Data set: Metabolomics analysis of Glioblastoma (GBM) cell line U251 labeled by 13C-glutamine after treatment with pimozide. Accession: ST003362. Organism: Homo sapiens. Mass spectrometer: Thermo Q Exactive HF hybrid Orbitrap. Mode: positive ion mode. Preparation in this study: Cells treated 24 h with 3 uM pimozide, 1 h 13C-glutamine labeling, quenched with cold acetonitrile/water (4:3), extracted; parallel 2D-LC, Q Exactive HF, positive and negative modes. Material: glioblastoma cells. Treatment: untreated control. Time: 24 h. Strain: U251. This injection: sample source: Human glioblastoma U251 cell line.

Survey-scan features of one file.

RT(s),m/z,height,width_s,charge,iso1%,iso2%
771,134.081,1.6e5,92,-,-,-
771,298.186,5.5e5,3,1,14,-
771,254.101,3.7e5,4,1,13,-
771,276.083,2.7e5,3,1,13,-
772,74.096,2.6e5,123,-,-,-
772,232.154,2.4e5,15,-,-,-
774,239.088,2.0e5,27,-,-,-
775,61.040,1.5e5,197,-,-,-
778,111.117,2.5e5,4,1,10,-
780,184.169,3.2e5,8,-,-,-
780,182.154,1.5e5,16,-,-,-
784,262.164,3.1e5,6,-,-,-
784,340.258,5.1e5,3,-,-,-
784,267.120,4.9e5,6,-,-,-
784,245.138,1.8e5,6,-,-,-
784,276.180,1.7e5,8,-,-,-
785,74.060,2.1e5,111,-,-,-
788,74.060,2.1e5,4,-,-,-
789,80.948,2.3e5,33,-,-,-
789,199.094,2.6e5,14,1,9,-
791,74.096,2.3e5,2,-,-,-
791,211.095,2.8e5,26,-,-,-
791,74.060,2.1e5,2,-,-,-
793,74.060,2.1e5,1,-,-,-
793,295.114,4.3e5,6,-,-,-
794,74.096,2.3e5,3,-,-,-
794,290.159,4.2e5,7,1,15,-
794,304.175,2.2e5,10,-,-,-
795,256.154,2.0e5,3,1,15,-
795,209.078,3.6e5,4,-,-,-
796,204.123,2.3e5,5,1,11,-
796,226.084,3.2e5,3,-,-,-
796,219.170,2.8e5,4,1,13,-
796,125.096,2.4e5,4,-,-,-
796,152.107,1.9e5,3,1,7,-
796,142.122,9.1e5,3,1,8,-
796,124.112,4.6e5,3,1,9,-
796,153.091,4.1e5,5,1,10,-
796,224.074,2.5e5,4,-,-,-
796,74.096,2.5e5,5,-,-,-
796,107.085,2.2e5,4,-,-,-
798,74.060,2.3e5,5,-,-,-
798,253.141,5.0e5,5,1,13,-
798,155.106,2.3e5,7,-,-,-
799,372.222,2.7e5,3,1,20,-
801,74.096,2.4e5,3,-,-,-
801,223.094,1.7e5,5,-,-,-
801,312.201,5.2e5,3,-,-,-
802,74.060,2.6e5,7,-,-,-
802,269.136,2.9e5,7,1,13,-
803,199.130,3.2e5,5,-,-,-
804,233.149,3.2e5,9,-,-,-
805,213.112,3.8e5,17,1,12,-
806,342.211,2.7e5,3,-,-,-
806,215.138,7.3e5,9,-,-,-
806,255.132,3.6e5,9,1,13,-
807,123.117,1.6e5,10,-,-,-
807,74.096,2.4e5,24,-,-,-
812,185.117,1.9e5,4,1,10,-
812,326.216,2.0e5,3,1,16,-
814,340.195,4.6e5,3,-,-,-
815,260.149,3.1e5,26,-,-,-
817,74.060,2.7e5,20,-,-,-
817,271.115,4.5e5,12,1,13,-
819,170.096,1.9e5,10,-,-,-
819,69.045,2.6e5,82,-,-,-
820,290.159,2.5e5,6,-,-,-
820,295.114,1.8e5,5,1,14,-
820,283.115,2.3e5,15,1,15,-
820,278.159,1.7e5,14,-,-,-
821,520.332,8.0e5,3,1,26,6
821,276.126,1.5e5,3,-,-,-
825,139.075,3.1e5,14,-,-,-
826,263.084,4.6e5,10,1,16,4
827,416.248,1.7e5,3,1,20,-
829,74.096,2.4e5,3,-,-,-
829,114.066,1.7e5,325,-,-,-
829,209.117,2.2e5,7,-,-,-
831,172.133,4.2e5,15,-,-,-
831,283.151,1.9e5,5,1,16,-
832,241.143,1.6e5,4,-,-,-
835,84.081,2.5e5,8,-,-,-
838,288.180,2.7e5,4,1,16,-
839,564.358,6.2e5,3,1,30,6
839,313.161,2.1e5,4,1,15,-
840,283.115,2.3e5,6,1,15,-
840,278.159,2.1e5,6,-,-,-
842,261.069,5.9e5,4,1,15,4
844,74.096,2.5e5,28,-,-,-
845,237.148,3.6e5,5,1,18,-
845,153.091,4.2e5,26,-,-,-
846,111.080,7.6e5,25,-,-,-
846,188.128,5.4e5,25,-,-,-
846,171.101,5.4e5,26,1,10,-
846,125.096,1.9e5,24,-,-,-
846,200.128,5.5e5,12,-,-,-
846,271.115,5.1e5,6,-,-,-
847,208.133,1.5e5,6,-,-,-
847,453.343,6.3e5,3,1,27,-
847,260.185,1.7e5,4,1,14,-
